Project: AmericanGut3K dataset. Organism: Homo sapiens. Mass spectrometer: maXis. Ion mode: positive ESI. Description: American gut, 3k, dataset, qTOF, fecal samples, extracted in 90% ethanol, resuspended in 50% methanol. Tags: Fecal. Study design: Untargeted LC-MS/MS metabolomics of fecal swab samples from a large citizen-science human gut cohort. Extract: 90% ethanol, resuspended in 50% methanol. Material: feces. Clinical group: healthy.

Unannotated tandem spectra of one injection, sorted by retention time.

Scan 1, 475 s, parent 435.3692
<peaks>
80.9729|6
85.1023|6
98.9618|6
98.9831|100
99.0091|7
103.0380|6
116.9911|16
151.0721|24
152.0757|17
247.2335|7
267.1660|9
415.3560|8
433.3166|8
433.3717|9
</peaks>

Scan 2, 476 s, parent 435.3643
<peaks>
98.9826|100
116.9937|3
117.0685|5
128.1051|4
151.0736|27
168.0973|7
170.1962|4
191.1051|11
197.0100|3
313.2526|4
320.2578|3
405.3549|3
433.3022|10
433.3677|8
</peaks>

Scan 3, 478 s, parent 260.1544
<peaks>
133.0524|6
146.0581|11
147.0661|5
162.0559|3
175.0620|100
176.0685|10
188.0698|18
189.0756|8
258.1573|3
</peaks>

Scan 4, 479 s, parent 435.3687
<peaks>
98.9548|8
98.9835|100
113.1279|5
116.9928|11
122.1001|6
137.0236|8
138.0494|10
151.0716|7
166.0465|16
198.0130|6
297.1964|6
432.3079|6
433.2915|5
433.3368|8
</peaks>

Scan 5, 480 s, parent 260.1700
<peaks>
118.0648|3
146.0585|14
147.0659|20
175.0613|100
176.0664|16
188.0720|26
189.0577|4
189.0857|3
206.2508|5
</peaks>

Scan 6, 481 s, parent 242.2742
<peaks>
100.4722|31
171.5015|100
</peaks>

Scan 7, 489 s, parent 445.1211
<peaks>
134.1024|9
135.1141|9
149.1298|13
165.0890|100
167.0530|9
206.1295|7
225.0425|9
231.1331|13
247.1663|9
359.0169|13
427.3353|9
427.3694|14
428.3626|17
445.1277|10
</peaks>

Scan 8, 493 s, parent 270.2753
<peaks>
84.0810|7
85.1008|8
97.1007|11
159.0656|7
167.0683|7
206.0762|6
270.2763|100
</peaks>

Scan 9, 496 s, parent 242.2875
<peaks>
83.0838|25
85.1025|100
146.0415|24
162.9077|42
224.0480|37
</peaks>

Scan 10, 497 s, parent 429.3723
<peaks>
136.1176|6
138.0961|6
139.0779|6
163.1137|7
165.0898|65
166.0942|10
177.0893|14
205.1227|7
219.1387|6
308.2220|7
401.3458|8
411.3682|15
427.2981|16
429.3733|100
</peaks>

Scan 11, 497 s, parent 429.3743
<peaks>
149.0759|5
150.0987|5
165.0893|25
205.1245|11
227.0179|6
289.2163|8
369.3607|6
371.8139|5
373.3158|7
381.3452|8
427.2972|29
427.3529|6
427.7833|6
429.3715|100
</peaks>

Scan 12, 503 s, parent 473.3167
<peaks>
170.0342|5
173.0352|10
249.0698|48
250.0727|10
305.1295|71
361.1918|100
362.1298|5
362.1947|36
417.2542|54
418.2588|21
419.2447|5
428.2868|5
471.3233|16
473.3200|76
</peaks>

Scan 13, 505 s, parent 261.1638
<peaks>
130.0640|5
143.0723|3
146.0597|9
147.0656|13
175.0606|97
176.0653|16
188.0682|6
190.0818|3
202.0867|4
261.1669|100
</peaks>

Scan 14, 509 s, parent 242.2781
<peaks>
85.0996|100
</peaks>

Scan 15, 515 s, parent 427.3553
<peaks>
121.1032|25
132.1025|31
135.0789|16
137.0542|18
166.0920|20
175.1067|26
214.1690|20
273.2455|18
324.3310|20
371.2853|21
425.2774|24
425.3475|26
425.3711|22
427.3606|100
</peaks>

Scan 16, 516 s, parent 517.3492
<peaks>
81.0314|8
98.9831|10
157.1028|12
158.1023|10
233.1814|22
238.2505|16
272.1768|10
274.2487|9
277.2921|8
461.3419|9
492.2540|12
496.4719|9
515.3194|18
515.3563|100
</peaks>

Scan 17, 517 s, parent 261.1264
<peaks>
120.0841|4
130.0650|4
146.0587|14
147.0674|8
174.0609|4
175.0613|100
176.0647|21
188.0697|24
189.0726|4
203.8972|4
</peaks>

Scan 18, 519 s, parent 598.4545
<peaks>
81.0316|100
87.0415|61
115.0729|39
115.1105|83
140.9976|27
173.1543|78
175.1329|44
185.1346|46
214.1587|27
243.1722|68
272.1960|35
445.3147|27
553.4225|29
598.4503|58
</peaks>

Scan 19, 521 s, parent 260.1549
<peaks>
97.0681|2
118.0629|3
146.0573|12
147.0678|8
148.0679|3
163.0584|2
173.0798|3
175.0620|100
176.0656|12
188.0715|25
189.0738|3
190.0816|3
258.1474|3
</peaks>

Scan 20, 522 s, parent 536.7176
<peaks>
87.0450|12
117.0921|57
175.1292|21
215.1479|20
219.1203|11
244.1674|10
281.3141|11
282.2767|100
283.2856|21
299.3036|12
355.0616|12
447.2282|10
447.8069|12
462.8856|10
</peaks>

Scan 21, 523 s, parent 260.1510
<peaks>
146.0582|14
147.0664|9
175.0613|100
176.0656|15
188.0701|21
189.0791|4
197.2093|3
</peaks>

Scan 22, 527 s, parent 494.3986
<peaks>
79.0521|6
98.9830|100
99.0825|6
119.0876|4
187.0365|16
236.1231|5
267.1693|13
314.0789|8
331.3489|5
435.3525|22
457.3363|6
491.3841|5
491.4721|7
492.4202|7
</peaks>

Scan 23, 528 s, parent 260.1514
<peaks>
102.0479|4
146.0601|14
147.0679|12
175.0610|100
176.0672|15
188.0694|23
189.0788|9
190.0854|4
200.1043|6
216.7458|5
</peaks>

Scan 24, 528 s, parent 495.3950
<peaks>
81.0302|4
87.0431|4
98.9828|100
99.1170|4
123.0742|3
139.1035|4
245.1142|5
267.1660|19
268.1678|5
367.1850|4
383.3743|5
435.3588|11
453.3463|4
457.3402|13
</peaks>

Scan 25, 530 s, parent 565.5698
<peaks>
115.0731|7
117.0883|8
281.2910|9
282.2755|47
283.2796|17
299.3081|10
309.3268|13
310.3091|62
311.3120|10
327.3354|14
562.3282|7
562.5176|7
563.3292|9
565.5676|100
</peaks>

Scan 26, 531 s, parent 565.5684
<peaks>
273.1935|5
281.2941|5
282.2787|58
283.2783|6
299.3057|10
300.3139|5
303.2104|6
309.3231|18
310.3074|61
311.3104|20
327.3369|9
525.3511|5
562.3630|11
565.5665|100
</peaks>

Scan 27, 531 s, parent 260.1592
<peaks>
146.0576|3
147.0674|2
162.0549|1
174.0568|1
175.0612|23
176.0640|1
188.0685|3
260.1628|100
</peaks>

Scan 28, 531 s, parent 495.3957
<peaks>
87.0369|4
98.9833|100
118.9924|5
153.0023|7
155.0117|5
267.1672|24
323.2000|5
365.1737|4
375.3680|5
435.3569|26
457.2485|5
457.3409|10
492.4800|5
493.5504|5
</peaks>

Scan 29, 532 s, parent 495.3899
<peaks>
87.0466|6
98.9609|4
98.9832|100
100.9854|4
113.1327|5
157.1022|3
177.1109|4
267.1710|24
311.1665|4
312.9403|4
435.3564|16
436.3792|5
457.3264|9
493.4673|4
</peaks>

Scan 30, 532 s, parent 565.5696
<peaks>
117.0843|4
281.2951|15
282.2774|79
283.2808|18
284.2836|3
298.2729|5
299.3044|19
300.3058|4
309.3240|11
310.3083|57
311.3105|19
327.3333|12
563.3460|4
565.5669|100
</peaks>
